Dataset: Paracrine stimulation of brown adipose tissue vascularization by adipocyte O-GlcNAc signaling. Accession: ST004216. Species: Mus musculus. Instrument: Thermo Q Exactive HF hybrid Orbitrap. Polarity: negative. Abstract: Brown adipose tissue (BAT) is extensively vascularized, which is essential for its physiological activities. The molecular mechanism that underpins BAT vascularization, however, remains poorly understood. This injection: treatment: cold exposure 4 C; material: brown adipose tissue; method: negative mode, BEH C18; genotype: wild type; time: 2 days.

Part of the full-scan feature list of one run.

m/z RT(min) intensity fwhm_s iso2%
377.142 9.75 5.7e4 2 -
127.326 9.75 4.6e4 2 -
409.236 9.75 3.5e4 2 -
414.323 9.75 2.2e4 5 -
577.276 9.76 1.5e5 2 -
285.243 9.76 1.5e5 3 -
343.249 9.76 5.4e4 3 -
469.284 9.76 5.2e4 2 -
700.308 9.76 3.9e4 3 -
398.328 9.76 1.8e4 3 -
151.040 9.76 1.7e4 6 -
289.217 9.77 2.5e5 3 -
590.346 9.77 2.3e5 2 -
299.259 9.77 2.1e5 3 -
490.293 9.77 1.6e5 3 -
647.321 9.77 1.4e5 2 -
413.192 9.77 8.8e4 2 -
434.268 9.77 8.4e4 3 -
276.905 9.77 8.3e4 4 -
586.261 9.77 7.5e4 3 -
382.296 9.77 5.5e4 3 -
338.270 9.77 5.4e4 3 -
481.179 9.77 2.1e4 3 -
535.303 9.78 1.1e5 3 -
552.330 9.78 9.4e4 3 -
506.288 9.78 6.0e4 3 -
362.195 9.78 3.5e4 3 -
386.291 9.78 1.9e4 4 -
464.278 9.79 2.2e5 3 -
353.216 9.79 1.7e5 8 -
572.300 9.79 1.6e5 3 -
391.246 9.79 9.9e4 3 -
562.261 9.79 9.3e4 3 -
676.308 9.79 8.4e4 3 -
530.301 9.79 4.7e4 2 -
423.252 9.79 4.1e4 2 -
744.294 9.79 2.6e4 2 -
598.290 9.79 1.6e4 3 -
614.348 9.80 2.5e5 3 -
681.298 9.80 5.9e4 3 -
498.322 9.80 3.8e4 3 -
157.012 9.80 3.0e4 3 -
288.953 9.80 1.6e4 3 -
507.353 9.80 1.5e4 3 -
480.273 9.81 6.6e4 3 -
655.422 9.81 5.1e4 3 -
146.966 9.81 3.4e4 4 -
417.285 9.82 2.9e5 3 -
594.281 9.82 1.1e5 3 -
406.252 9.82 8.6e4 3 -
129.976 9.82 7.4e4 6 -
102.957 9.82 6.6e4 7 -
407.256 9.82 6.6e4 3 -
376.253 9.82 4.5e4 3 -
414.268 9.82 4.4e4 3 -
614.333 9.82 4.2e4 3 -
662.270 9.82 3.8e4 3 -
104.954 9.82 2.5e4 4 -
391.225 9.82 2.1e4 3 -
503.316 9.82 1.9e4 6 -
238.932 9.82 1.3e4 4 -
321.210 9.83 3.3e5 3 -
585.305 9.83 1.5e5 3 -
464.338 9.83 1.4e5 4 -
382.242 9.83 1.1e5 3 -
115.921 9.83 1.1e5 7 -
555.271 9.83 5.3e4 3 -
435.252 9.83 4.5e4 3 -
233.047 9.83 4.4e4 10 -
158.979 9.83 3.5e4 9 -
467.356 9.83 2.7e4 3 -
529.280 9.83 2.5e4 5 -
305.231 9.83 2.1e4 3 -
365.231 9.83 1.7e4 3 -
361.163 9.83 1.5e4 6 -
358.252 9.84 3.6e5 2 34
406.263 9.84 2.9e5 2 -
392.281 9.84 2.7e5 2 -
219.984 9.84 2.5e5 4 -
265.148 9.84 1.8e5 4 -
352.286 9.84 1.5e5 2 -
248.960 9.84 1.5e5 4 -
180.973 9.84 1.1e5 4 -
623.321 9.84 9.8e4 3 -
381.247 9.84 9.6e4 7 -
316.948 9.84 7.4e4 4 -
457.179 9.84 7.0e4 3 -
253.492 9.84 6.7e4 2 -
392.292 9.84 5.9e4 10 -
619.320 9.84 5.7e4 2 -
393.172 9.84 5.1e4 7 -
382.251 9.84 5.0e4 3 -
898.582 9.84 4.7e4 6 -
407.187 9.84 4.5e4 7 -
206.970 9.84 4.5e4 4 -
426.322 9.84 3.9e4 3 -
379.156 9.84 3.8e4 4 -
529.423 9.84 3.6e4 3 -
588.253 9.84 3.6e4 5 -
440.151 9.84 3.6e4 3 -
101.934 9.84 3.3e4 4 -
354.219 9.84 3.3e4 7 -
97.012 9.84 3.0e4 3 -
116.035 9.84 2.5e4 366 -
584.321 9.84 2.3e4 3 -
277.123 9.84 2.2e4 4 -
180.034 9.84 2.2e4 2 -
525.166 9.84 2.1e4 2 -
337.275 9.84 2.1e4 6 -
384.935 9.84 2.1e4 3 -
183.010 9.84 2.0e4 4 -
99.009 9.84 1.8e4 5 -
128.010 9.84 1.6e4 4 -
260.015 9.84 1.5e4 3 -
81.297 9.84 1.4e4 4 -
505.254 9.85 3.3e5 3 -
299.223 9.85 2.8e5 4 -
369.265 9.85 2.6e5 3 -
389.192 9.85 1.4e5 3 -
746.514 9.85 1.4e5 13 11
658.335 9.85 1.3e5 2 -
388.172 9.85 1.2e5 2 -
507.441 9.85 1.1e5 3 -
353.142 9.85 9.4e4 3 -
511.282 9.85 9.4e4 3 -
313.238 9.85 6.7e4 3 -
367.244 9.85 5.5e4 4 -
548.298 9.85 5.4e4 2 -
772.524 9.85 5.1e4 7 -
573.243 9.85 5.0e4 3 -
96.960 9.85 4.5e4 5 -
253.489 9.85 4.2e4 4 -
215.129 9.85 3.2e4 13 -
160.098 9.85 3.0e4 5 -
585.492 9.85 2.7e4 2 -
305.082 9.85 2.6e4 8 -
367.198 9.85 2.5e4 3 -
421.187 9.85 2.5e4 8 -
383.175 9.85 2.3e4 2 -
738.510 9.85 2.2e4 3 -
146.082 9.85 2.2e4 4 -
343.995 9.85 2.1e4 4 -
270.207 9.85 2.0e4 6 -
233.007 9.85 2.0e4 2 -
365.140 9.85 1.9e4 4 -
84.801 9.85 1.7e4 3 -
381.260 9.85 1.7e4 2 -
117.056 9.85 1.7e4 8 -
225.113 9.85 1.5e4 6 -
172.098 9.85 1.5e4 7 -
109.319 9.86 1.5e5 2 -
634.335 9.86 1.2e5 2 -
497.288 9.86 7.6e4 2 -
767.546 9.86 3.4e4 4 -
492.362 9.86 3.4e4 7 -
201.113 9.86 3.3e4 19 -
178.051 9.86 3.3e4 8 -
223.028 9.86 2.7e4 2 -
125.001 9.86 2.6e4 3 -
254.335 9.86 2.2e4 3 -
252.107 9.86 2.2e4 3 -
855.599 9.86 2.0e4 6 -
104.035 9.86 1.8e4 4 -
81.809 9.87 2.7e5 3 -
570.281 9.87 9.0e4 3 -
449.267 9.87 8.4e4 2 -
426.301 9.87 6.0e4 2 -
788.526 9.87 5.2e4 9 -
204.124 9.87 4.3e4 10 -
227.129 9.87 2.6e4 5 -
166.982 9.87 1.7e4 6 -
327.632 9.88 3.0e5 2 -
422.267 9.88 1.3e5 2 -
392.317 9.88 1.2e5 2 -
480.309 9.89 3.1e5 3 -
677.457 9.89 3.1e5 3 -
328.225 9.89 2.9e5 4 -
135.085 9.89 2.0e5 2 -
890.557 9.89 9.2e4 2 -
640.348 9.89 8.5e4 3 -
1035.665 9.89 7.2e4 3 -
135.086 9.89 5.5e4 3 -
256.236 9.89 5.2e4 10 -
117.019 9.89 3.7e4 10 -
313.275 9.89 3.3e4 5 -
118.051 9.89 2.1e4 10 -
328.224 9.90 3.4e5 3 -
325.603 9.90 2.7e5 3 -
328.875 9.90 2.6e5 3 -
82.061 9.90 1.9e5 3 -
191.181 9.90 1.7e5 2 -
327.834 9.90 1.3e5 2 -
530.301 9.90 9.3e4 3 -
328.867 9.90 7.5e4 2 -
229.196 9.90 6.3e4 2 -
82.311 9.90 6.2e4 2 -
329.886 9.90 6.1e4 3 -
229.144 9.90 5.1e4 13 -
137.036 9.90 2.7e4 13 -
559.379 9.91 3.3e5 3 -
